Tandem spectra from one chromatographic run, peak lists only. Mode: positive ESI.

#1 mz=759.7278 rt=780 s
m/z | RelativeIntensity (%)
759.739 | 100.0
226.997 | 39.1
420.969 | 28.2
522.708 | 19.5
756.843 | 19.3
363.007 | 18.8
756.706 | 17.3
352.969 | 16.2
421.302 | 16.0
757.766 | 14.5

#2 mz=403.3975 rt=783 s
m/z | RelativeIntensity (%)
401.342 | 100.0
345.254 | 54.7
331.261 | 45.3
305.184 | 41.7
360.257 | 39.6
149.161 | 37.4
134.011 | 35.2
125.078 | 34.5
337.193 | 34.5
133.123 | 33.8

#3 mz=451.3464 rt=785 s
m/z | RelativeIntensity (%)
449.322 | 100.0
449.362 | 57.2
123.060 | 49.6
449.408 | 49.0
301.201 | 43.5
167.170 | 38.6
165.116 | 36.6
391.390 | 35.8
249.201 | 35.2
191.021 | 34.5

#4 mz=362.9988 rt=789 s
m/z | RelativeIntensity (%)
158.995 | 100.0
227.006 | 67.5
361.307 | 36.5
197.053 | 27.1
223.172 | 24.6
322.224 | 23.6
361.260 | 23.6
221.160 | 22.7
308.220 | 22.7
305.201 | 21.2

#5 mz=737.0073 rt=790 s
m/z | RelativeIntensity (%)
226.998 | 100.0
431.004 | 63.1
635.013 | 43.1
158.996 | 41.7
363.004 | 32.3
567.015 | 28.5
703.011 | 27.4
294.997 | 21.9
499.004 | 21.4
704.024 | 15.4

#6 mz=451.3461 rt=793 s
m/z | RelativeIntensity (%)
451.347 | 100.0
221.095 | 22.4
141.097 | 17.6
121.086 | 16.6
449.374 | 16.6
322.210 | 14.9
246.155 | 14.2
347.375 | 13.9
449.329 | 13.9
237.176 | 13.6

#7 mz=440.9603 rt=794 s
m/z | RelativeIntensity (%)
214.964 | 100.0
158.995 | 94.8
238.964 | 73.7
175.168 | 72.4
342.986 | 71.0
376.756 | 71.0
235.188 | 64.5
304.952 | 61.8
306.954 | 61.8
321.264 | 61.8

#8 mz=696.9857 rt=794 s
m/z | RelativeIntensity (%)
288.980 | 100.0
350.954 | 31.2
290.985 | 30.0
452.878 | 19.0
490.916 | 19.0
356.982 | 18.6
289.107 | 17.9
462.947 | 17.5
289.981 | 17.1
420.967 | 17.1

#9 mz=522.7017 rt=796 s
m/z | RelativeIntensity (%)
522.703 | 100.0
214.959 | 4.3
358.948 | 3.2
273.166 | 3.1
454.145 | 3.0
187.014 | 2.8
119.118 | 2.8
180.846 | 2.8
335.912 | 2.8
381.978 | 2.7

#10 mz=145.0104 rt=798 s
m/z | RelativeIntensity (%)
103.976 | 100.0
133.992 | 29.7
121.989 | 28.4
123.989 | 26.3
131.986 | 23.6
126.989 | 23.0
130.087 | 23.0

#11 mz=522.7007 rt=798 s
m/z | RelativeIntensity (%)
522.700 | 100.0
150.976 | 9.4
335.346 | 6.4
336.653 | 6.3
393.240 | 6.3
204.914 | 5.9
235.179 | 5.8
263.166 | 5.8
463.328 | 5.7
101.078 | 5.3

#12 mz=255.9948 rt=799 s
m/z | RelativeIntensity (%)
158.957 | 100.0
214.957 | 79.7
140.948 | 71.9
204.973 | 65.6
186.956 | 53.9
197.979 | 43.0
216.965 | 41.4
117.979 | 40.6
227.985 | 39.1
253.181 | 39.1

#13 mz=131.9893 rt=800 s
m/z | RelativeIntensity (%)
66.582 | 100.0
112.038 | 22.1

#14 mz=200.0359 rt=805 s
m/z | RelativeIntensity (%)
120.977 | 100.0
122.975 | 98.0
125.025 | 55.6
123.032 | 49.5
101.968 | 48.5
117.956 | 46.5
139.976 | 44.4
156.993 | 44.4
152.986 | 43.4
89.956 | 42.4

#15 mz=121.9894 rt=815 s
m/z | RelativeIntensity (%)
107.096 | 100.0
101.971 | 38.5
106.088 | 37.5
120.065 | 37.5

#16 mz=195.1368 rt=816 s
m/z | RelativeIntensity (%)
175.006 | 100.0
157.003 | 64.2
93.092 | 55.8
115.976 | 43.3
137.034 | 40.0
129.097 | 34.2
176.007 | 29.2
138.991 | 28.3
157.071 | 26.7
154.962 | 21.7

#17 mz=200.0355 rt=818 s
m/z | RelativeIntensity (%)
116.998 | 100.0
140.990 | 76.2
156.997 | 68.6
107.013 | 59.4
175.967 | 37.8
138.982 | 36.4
122.968 | 35.0
166.995 | 32.9
128.980 | 30.8
123.986 | 28.7

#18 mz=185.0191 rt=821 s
m/z | RelativeIntensity (%)
116.996 | 100.0
126.993 | 94.6
115.987 | 81.1
111.015 | 51.4
89.914 | 50.4
125.003 | 46.9
165.091 | 45.9
179.988 | 45.9
113.989 | 45.0
156.991 | 44.1

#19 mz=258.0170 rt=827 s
m/z | RelativeIntensity (%)
234.996 | 100.0
136.949 | 64.9
167.952 | 55.7
183.957 | 54.6
218.979 | 48.5
119.082 | 46.4
137.083 | 45.4
154.960 | 44.3
253.004 | 44.3
163.112 | 40.2

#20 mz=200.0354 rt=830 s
m/z | RelativeIntensity (%)
120.977 | 100.0
138.986 | 73.4
159.000 | 69.7
177.011 | 69.7
156.998 | 58.7
87.956 | 52.3
93.007 | 49.5
98.087 | 48.6
111.097 | 46.8
132.986 | 42.2

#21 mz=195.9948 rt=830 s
m/z | RelativeIntensity (%)
156.991 | 100.0
120.975 | 73.4
175.013 | 55.1
138.983 | 53.2
116.957 | 29.1
116.995 | 28.5
138.000 | 27.9
134.970 | 24.7
107.013 | 24.0
113.966 | 24.0

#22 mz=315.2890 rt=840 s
m/z | RelativeIntensity (%)
276.966 | 100.0
294.974 | 51.4
136.951 | 50.5
255.935 | 44.8
113.016 | 43.9
185.943 | 41.1
105.057 | 40.2
173.169 | 37.4
295.978 | 36.5
121.020 | 35.5

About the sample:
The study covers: Acropora, Porites
Mass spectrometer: maXis
Material: coral or algae tissue disc
Transect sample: B
Extract: 70% methanol
Setting: Malden island
Method: maXis qTOF positive mode
Data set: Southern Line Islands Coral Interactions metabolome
